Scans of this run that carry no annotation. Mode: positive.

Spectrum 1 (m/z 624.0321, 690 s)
<pre>
331.953 25
393.971 42
413.976 32
455.986 29
475.992 40
477.989 62
540.005 150
541.005 26
558.015 41
622.029 999
624.031 25
</pre>

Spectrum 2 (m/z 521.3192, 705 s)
<pre>
140.064 118
143.080 106
149.137 127
151.148 125
158.967 118
175.019 112
181.029 108
184.072 197
214.962 104
251.133 120
264.951 104
288.108 131
308.107 112
314.976 118
317.323 123
321.013 127
332.840 135
369.260 139
382.310 112
386.985 133
391.234 185
394.000 129
399.809 141
419.222 461
441.812 123
446.260 108
502.385 120
521.318 999
</pre>

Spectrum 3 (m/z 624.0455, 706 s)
<pre>
351.966 21
393.979 33
413.986 26
415.981 23
455.996 26
476.002 31
477.997 55
540.016 129
541.019 20
558.028 44
622.042 999
624.045 25
</pre>

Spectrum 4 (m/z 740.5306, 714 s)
<pre>
105.072 46
119.087 44
137.136 52
147.120 37
164.010 143
171.121 42
184.075 466
185.135 45
203.181 169
204.184 46
211.150 34
239.240 80
269.231 40
282.278 71
313.278 354
314.279 145
330.281 82
361.280 42
367.287 45
370.243 37
478.337 42
575.510 54
597.491 95
599.510 999
600.515 610
601.516 86
695.461 45
738.511 91
</pre>

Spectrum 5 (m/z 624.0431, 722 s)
<pre>
331.958 22
393.976 33
413.982 27
455.994 30
476.000 36
477.997 61
540.015 137
541.017 23
558.026 56
622.040 999
624.045 36
</pre>

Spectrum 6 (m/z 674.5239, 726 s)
<pre>
96.091 81
121.103 127
135.117 79
136.124 53
149.136 125
179.190 59
184.082 112
219.212 57
220.221 53
237.226 183
237.954 52
266.291 117
279.273 189
284.299 63
285.246 86
302.000 63
311.265 999
311.303 83
312.268 275
313.269 69
359.038 53
364.274 179
365.272 80
391.231 83
438.299 67
500.303 64
533.500 70
535.517 57
</pre>

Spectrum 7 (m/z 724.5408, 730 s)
<pre>
105.071 38
107.088 37
117.073 38
119.088 59
121.103 40
129.056 46
131.089 60
133.103 66
135.119 56
147.119 54
157.104 49
184.077 74
185.138 40
203.183 131
204.185 39
266.288 84
269.230 111
279.274 169
280.275 46
330.286 46
361.281 999
362.283 316
363.286 56
364.268 317
365.273 98
438.308 41
583.518 118
584.519 43
</pre>

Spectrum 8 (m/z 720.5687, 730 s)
<pre>
105.071 50
107.087 54
117.072 47
119.088 73
129.056 122
131.087 77
133.104 56
135.119 60
145.103 67
147.118 53
149.136 48
163.153 69
171.119 64
175.149 57
184.076 999
185.080 104
185.134 39
187.160 49
203.183 138
266.290 144
269.234 81
279.271 234
287.243 64
330.285 69
361.281 996
364.267 407
438.298 77
583.518 103
</pre>

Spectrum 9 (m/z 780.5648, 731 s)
<pre>
123.119 23
125.001 34
146.985 423
147.987 43
184.077 999
185.080 71
465.248 20
575.512 170
576.518 79
597.497 396
598.497 151
599.504 35
721.490 301
722.495 142
723.502 30
780.564 294
</pre>

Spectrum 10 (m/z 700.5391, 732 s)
<pre>
91.056 29
95.087 60
109.103 34
111.081 26
121.104 46
133.106 23
135.122 32
149.134 25
169.162 27
184.076 111
193.162 27
245.228 42
263.244 44
264.247 27
266.288 84
267.288 31
279.273 72
280.272 34
306.285 25
311.262 77
337.280 999
338.283 196
338.340 40
339.285 75
364.267 167
365.272 31
559.514 54
563.511 45
</pre>

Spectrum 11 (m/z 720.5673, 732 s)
<pre>
95.085 47
105.071 87
119.088 99
121.105 72
129.060 38
131.087 91
133.102 54
135.119 55
143.086 39
147.116 92
157.102 49
175.152 52
177.166 39
184.077 923
185.080 86
187.152 42
203.184 139
213.167 52
266.290 147
279.272 145
284.298 39
287.244 55
330.287 40
361.280 999
364.267 252
583.517 145
679.480 66
720.565 49
</pre>

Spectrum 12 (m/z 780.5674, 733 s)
<pre>
95.087 24
109.103 27
125.003 20
135.120 20
146.985 999
164.994 30
184.077 906
185.082 38
239.242 48
263.243 28
441.246 21
465.250 68
575.514 337
576.517 107
577.521 44
597.496 561
598.498 257
599.502 54
721.493 513
722.494 210
722.579 20
723.496 70
780.567 707
</pre>

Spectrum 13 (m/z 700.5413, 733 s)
<pre>
107.087 20
109.102 36
111.119 28
121.103 44
123.119 27
133.107 25
135.120 34
147.117 25
149.135 31
155.013 29
175.153 21
184.076 58
263.241 64
264.243 26
266.289 99
279.273 136
280.280 47
284.300 22
306.285 42
337.280 999
338.284 233
339.288 36
364.268 199
365.271 50
559.520 58
560.522 28
</pre>

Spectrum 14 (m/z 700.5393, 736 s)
<pre>
95.087 30
107.087 29
109.103 26
121.102 24
133.102 21
135.118 37
161.134 21
263.240 41
266.288 99
267.292 23
279.273 102
280.275 38
306.284 34
337.279 999
338.283 214
339.288 32
364.266 160
365.269 39
438.307 21
559.517 64
560.519 27
</pre>

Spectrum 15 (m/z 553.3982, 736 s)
<pre>
92.083 21
98.071 21
173.017 23
260.276 24
263.202 137
282.286 23
311.187 24
312.178 32
313.185 999
314.189 173
315.189 59
392.245 24
550.632 40
551.637 22
553.398 471
</pre>

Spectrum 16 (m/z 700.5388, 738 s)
<pre>
95.087 32
109.103 23
121.103 32
123.119 28
133.102 21
135.119 39
137.136 21
149.133 23
155.013 22
161.137 20
219.213 22
263.239 61
266.288 92
279.272 124
280.275 20
306.284 50
337.279 999
338.282 230
339.286 26
364.266 180
365.272 37
438.304 22
559.518 37
560.520 23
561.532 25
</pre>

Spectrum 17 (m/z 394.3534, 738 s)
<pre>
94.067 7
134.098 157
135.102 14
322.257 19
323.264 35
324.266 8
394.353 999
</pre>

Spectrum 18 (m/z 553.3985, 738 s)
<pre>
167.825 20
256.271 22
263.201 42
264.211 23
264.270 23
282.280 43
312.177 20
313.185 999
313.243 22
314.189 152
315.183 61
331.191 27
502.330 26
538.527 62
550.635 27
551.384 21
553.398 458
</pre>

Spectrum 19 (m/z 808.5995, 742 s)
<pre>
107.087 26
119.089 24
125.002 34
146.985 232
166.092 30
184.077 999
185.080 75
208.008 26
224.114 26
282.176 24
338.280 28
441.236 25
465.240 25
504.352 29
549.501 37
601.529 85
602.534 60
623.510 215
624.518 107
625.519 42
745.508 31
747.515 78
748.509 62
749.500 33
780.580 32
806.584 218
806.959 27
808.596 97
</pre>

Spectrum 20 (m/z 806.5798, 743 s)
<pre>
96.952 29
125.005 31
126.152 30
142.838 31
146.983 582
164.996 29
184.076 999
189.173 32
285.008 29
313.277 54
364.268 31
381.017 30
443.254 37
465.238 36
467.259 36
502.380 29
522.359 34
523.479 32
601.528 106
602.534 76
603.529 35
623.511 326
624.516 174
625.519 41
747.502 225
748.510 195
749.513 37
806.579 346
</pre>

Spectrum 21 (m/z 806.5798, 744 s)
<pre>
57.955 51
127.109 44
146.984 999
149.136 62
161.139 49
184.077 813
185.081 84
208.005 51
265.174 54
266.272 44
337.202 58
392.088 46
467.261 62
476.299 46
502.350 45
504.351 51
601.524 359
602.535 96
605.560 54
623.514 621
624.515 273
625.517 46
629.597 46
747.374 44
747.508 417
748.514 246
749.515 68
806.580 534
</pre>

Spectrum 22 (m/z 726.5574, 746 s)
<pre>
95.085 60
105.070 50
105.086 46
107.087 45
109.102 98
121.104 61
133.107 47
135.119 91
137.136 55
147.122 43
163.147 66
164.014 52
184.076 60
263.245 52
279.273 95
280.271 50
292.305 53
305.289 89
337.280 999
338.283 216
339.290 105
361.282 101
363.295 566
364.268 145
364.300 189
388.275 64
390.284 360
585.536 94
</pre>

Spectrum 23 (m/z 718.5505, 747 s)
<pre>
95.086 30
109.103 49
125.003 29
127.120 25
135.125 46
139.154 26
149.134 35
151.149 32
166.064 36
184.077 999
185.080 87
239.241 96
247.247 42
265.261 65
282.283 74
294.196 26
308.303 57
313.280 49
314.286 33
339.293 63
340.301 44
397.171 27
561.367 26
577.529 716
578.535 267
579.535 132
674.368 26
679.479 32
</pre>

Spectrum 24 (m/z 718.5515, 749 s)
<pre>
95.088 56
107.091 23
109.103 51
121.104 34
123.119 28
125.001 44
135.120 33
149.136 30
163.153 27
184.077 490
185.081 38
239.242 118
247.247 29
265.256 103
282.282 43
308.301 69
309.305 22
313.280 28
338.280 23
339.295 72
577.531 999
578.533 446
579.534 99
580.535 30
716.574 22
</pre>

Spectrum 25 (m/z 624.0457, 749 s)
<pre>
393.978 48
413.985 34
415.981 25
455.997 30
476.002 36
478.000 53
540.017 139
541.019 21
558.027 54
622.042 999
624.047 33
</pre>

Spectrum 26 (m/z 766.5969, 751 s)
<pre>
105.075 44
110.106 33
139.081 33
144.097 37
145.106 33
146.988 77
147.989 33
156.079 33
168.010 33
184.079 999
185.083 116
185.996 63
186.091 71
197.117 36
204.142 37
210.069 35
261.265 36
327.045 39
341.311 45
387.300 38
585.499 49
627.551 124
708.393 45
763.514 33
763.558 41
764.531 40
764.579 37
766.592 94
</pre>

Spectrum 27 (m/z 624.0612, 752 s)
<pre>
331.968 25
393.987 41
413.995 23
456.008 33
476.015 39
478.008 69
540.030 148
541.033 23
558.041 44
622.058 999
624.061 27
</pre>

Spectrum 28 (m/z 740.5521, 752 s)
<pre>
105.076 175
107.089 272
109.111 168
119.092 134
120.972 299
123.126 120
133.105 165
135.124 110
159.123 147
164.015 999
171.125 130
184.082 206
203.191 169
280.310 117
293.300 247
330.297 181
361.288 780
362.294 279
363.299 133
378.290 340
577.544 380
578.543 172
599.527 350
600.533 220
601.544 144
697.502 165
698.513 233
740.546 320
</pre>

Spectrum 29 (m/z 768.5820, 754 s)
<pre>
97.105 67
122.108 52
125.005 64
133.105 67
137.134 63
146.985 80
147.124 49
161.137 58
163.156 49
184.080 999
185.085 102
189.169 53
203.188 159
204.192 56
267.279 64
268.286 56
269.233 87
330.291 50
341.318 415
342.323 107
343.320 52
565.530 56
603.558 48
627.556 992
628.562 491
628.637 77
629.559 86
766.598 90
</pre>

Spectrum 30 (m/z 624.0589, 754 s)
<pre>
331.967 29
393.988 33
413.991 25
415.990 29
456.005 26
476.012 39
478.008 51
540.027 160
541.029 20
558.037 53
622.054 999
624.055 35
</pre>

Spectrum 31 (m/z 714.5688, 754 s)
<pre>
109.106 43
121.104 39
123.120 45
135.122 48
137.140 35
151.150 41
184.080 104
185.087 30
191.192 42
207.142 30
239.245 54
265.263 93
308.305 67
313.288 49
313.326 27
337.287 205
339.303 43
378.294 38
559.519 28
573.539 27
574.533 37
574.583 28
577.410 46
577.540 999
577.630 30
578.541 77
711.456 40
712.446 35
</pre>

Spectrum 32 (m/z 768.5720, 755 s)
<pre>
95.090 54
109.105 50
119.091 71
123.083 48
133.104 65
146.987 49
171.118 53
175.152 102
184.079 475
185.087 53
189.169 39
193.201 37
203.183 124
204.184 50
267.276 96
269.228 42
310.314 40
330.287 83
341.313 506
342.316 212
343.316 40
361.279 87
395.326 98
627.548 999
628.551 579
629.557 220
766.577 49
768.577 55
</pre>

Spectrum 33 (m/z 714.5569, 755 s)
<pre>
86.890 34
105.963 35
121.105 47
123.086 36
135.118 62
149.135 47
155.018 35
184.078 149
237.109 44
239.244 49
245.230 39
263.248 40
265.257 51
280.307 86
282.294 53
293.290 47
308.304 55
313.283 54
325.282 70
337.281 489
338.285 119
339.290 82
341.311 45
378.281 97
576.518 51
577.532 999
578.532 59
712.431 39
</pre>

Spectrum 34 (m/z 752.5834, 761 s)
<pre>
95.091 188
109.103 130
121.102 202
123.082 179
129.077 139
133.108 141
139.078 148
145.111 123
147.120 158
171.134 139
175.149 130
184.079 352
187.125 127
195.146 132
211.096 121
217.199 130
243.222 134
277.262 134
277.868 134
279.274 127
284.304 123
356.304 137
363.299 322
364.271 285
389.314 999
390.320 310
611.559 271
612.568 195
</pre>

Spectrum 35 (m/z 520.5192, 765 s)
<pre>
109.102 66
112.026 55
141.098 66
146.071 54
147.973 62
151.069 51
151.113 62
160.985 78
179.997 67
184.074 66
189.056 61
191.001 55
212.222 49
243.090 54
249.161 54
252.274 199
252.305 81
253.281 61
264.273 999
265.275 61
282.284 200
283.285 146
364.835 66
407.229 49
476.434 72
477.828 117
517.408 55
518.372 51
</pre>

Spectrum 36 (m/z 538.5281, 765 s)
<pre>
252.273 133
253.275 35
264.274 999
265.277 290
266.280 40
282.285 176
283.287 22
490.505 25
502.509 24
520.520 36
</pre>

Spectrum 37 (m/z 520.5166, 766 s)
<pre>
71.104 36
92.084 31
96.080 46
109.102 36
111.082 32
135.124 98
149.132 34
169.055 29
190.062 41
190.902 30
213.044 28
234.918 38
252.271 233
252.301 34
253.302 36
256.270 53
264.273 999
265.275 197
266.298 39
268.263 34
280.069 34
282.283 202
283.289 76
356.201 42
398.204 30
502.503 29
518.360 31
518.479 34
</pre>

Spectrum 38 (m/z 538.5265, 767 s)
<pre>
252.273 133
253.277 36
256.267 23
264.273 999
265.275 216
266.277 23
282.283 167
283.289 35
502.502 21
520.514 22
</pre>

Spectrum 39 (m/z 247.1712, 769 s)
<pre>
107.063 43
116.970 75
120.972 91
124.088 999
124.152 59
125.095 70
138.070 59
147.093 87
148.089 195
149.098 82
151.105 61
159.977 61
160.088 88
165.116 169
171.088 68
189.118 143
190.136 94
205.114 72
206.143 64
231.167 80
</pre>

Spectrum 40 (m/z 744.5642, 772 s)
<pre>
119.940 111
124.940 145
141.166 102
168.069 100
184.076 999
189.058 100
229.219 111
263.241 91
265.255 211
266.255 104
267.276 114
306.276 114
315.194 107
363.282 118
365.296 95
368.228 148
370.263 114
381.299 111
481.077 116
584.886 154
603.545 588
604.551 307
605.553 104
607.542 98
635.369 150
701.449 143
702.485 95
742.587 134
</pre>

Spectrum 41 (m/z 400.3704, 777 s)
<pre>
119.962 85
126.972 106
131.962 89
132.998 88
135.972 99
142.101 108
147.007 112
149.972 88
161.144 97
162.094 91
171.013 103
172.139 149
179.020 92
199.947 83
212.025 106
234.971 94
243.943 82
253.976 109
266.170 85
284.257 88
309.197 85
355.200 119
361.049 92
372.957 91
384.344 86
394.002 100
398.265 112
400.371 999
</pre>

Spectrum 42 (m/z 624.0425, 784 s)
<pre>
331.958 26
351.966 30
393.976 45
413.983 21
415.981 21
455.994 31
476.001 40
477.997 61
540.014 162
558.023 78
622.039 999
624.043 37
</pre>

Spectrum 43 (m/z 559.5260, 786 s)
<pre>
102.130 80
162.909 70
202.948 85
210.951 83
233.077 83
235.946 95
249.019 62
250.027 58
259.135 59
269.134 76
284.816 67
332.226 55
359.055 82
363.259 79
384.079 83
392.257 58
417.268 76
431.939 55
447.415 65
461.180 52
494.007 59
495.378 47
513.408 74
556.060 76
557.294 71
558.017 99
559.522 999
</pre>

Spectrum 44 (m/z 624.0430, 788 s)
<pre>
289.949 22
393.977 36
413.982 23
455.994 33
476.000 33
477.996 81
540.013 146
558.025 44
622.039 999
624.043 32
</pre>

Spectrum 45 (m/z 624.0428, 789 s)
<pre>
331.960 21
393.977 44
455.995 29
476.002 43
477.997 51
540.015 145
541.017 22
558.025 38
622.039 999
624.042 36
</pre>

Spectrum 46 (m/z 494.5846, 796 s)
<pre>
109.080 143
155.023 123
158.966 149
193.980 97
201.064 121
235.215 157
237.090 111
237.118 95
260.213 121
272.118 99
288.159 119
289.074 93
298.358 109
318.799 103
322.843 115
336.815 89
356.309 101
359.229 115
363.810 99
364.961 91
381.314 99
426.811 81
437.268 95
451.325 89
456.309 103
462.388 123
492.469 107
494.585 999
</pre>

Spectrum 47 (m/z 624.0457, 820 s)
<pre>
125.992 26
269.945 30
331.958 35
351.964 24
393.976 21
411.991 21
413.983 26
415.976 26
455.994 46
475.997 74
477.996 94
540.014 182
541.015 45
558.026 66
622.040 999
622.160 24
624.043 24
</pre>

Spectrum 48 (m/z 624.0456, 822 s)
<pre>
309.962 21
311.955 24
331.959 26
334.955 20
351.966 23
352.948 24
393.978 45
413.981 50
415.978 21
455.996 27
476.001 53
478.000 60
478.999 27
496.004 29
540.016 176
541.017 42
558.027 74
622.040 999
624.041 39
</pre>

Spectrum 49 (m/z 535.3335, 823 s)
<pre>
125.131 112
149.024 112
159.967 99
170.057 135
173.135 79
183.061 108
185.893 88
203.070 85
247.238 139
255.059 108
266.288 90
297.981 101
308.986 119
321.179 117
326.822 101
327.023 117
333.195 115
334.808 117
343.226 115
363.790 108
382.795 141
400.246 119
401.213 105
408.781 103
453.799 128
489.327 119
532.357 103
535.330 999
</pre>

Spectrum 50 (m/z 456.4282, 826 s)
<pre>
135.083 95
154.978 136
158.970 109
179.144 68
184.892 88
195.099 95
241.122 63
255.067 77
268.094 90
271.084 59
273.728 55
292.288 81
315.197 132
321.252 82
323.220 77
343.234 106
372.129 55
386.194 63
390.267 73
409.259 93
410.217 102
422.351 107
454.445 154
456.424 999
</pre>

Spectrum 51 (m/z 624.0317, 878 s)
<pre>
203.060 22
217.083 42
269.934 27
269.973 23
289.937 32
329.959 37
329.988 25
351.960 36
393.976 29
400.977 23
413.970 49
415.966 23
433.975 29
455.986 44
475.990 43
477.993 29
478.042 23
478.980 29
540.004 107
540.069 35
540.328 25
558.014 54
559.014 24
606.251 23
621.414 27
622.026 999
622.411 23
624.033 37
</pre>

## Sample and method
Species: Homo sapiens
Mass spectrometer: maXis
Method: organic extract, maXis
Material: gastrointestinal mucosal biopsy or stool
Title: Human dataset
Repository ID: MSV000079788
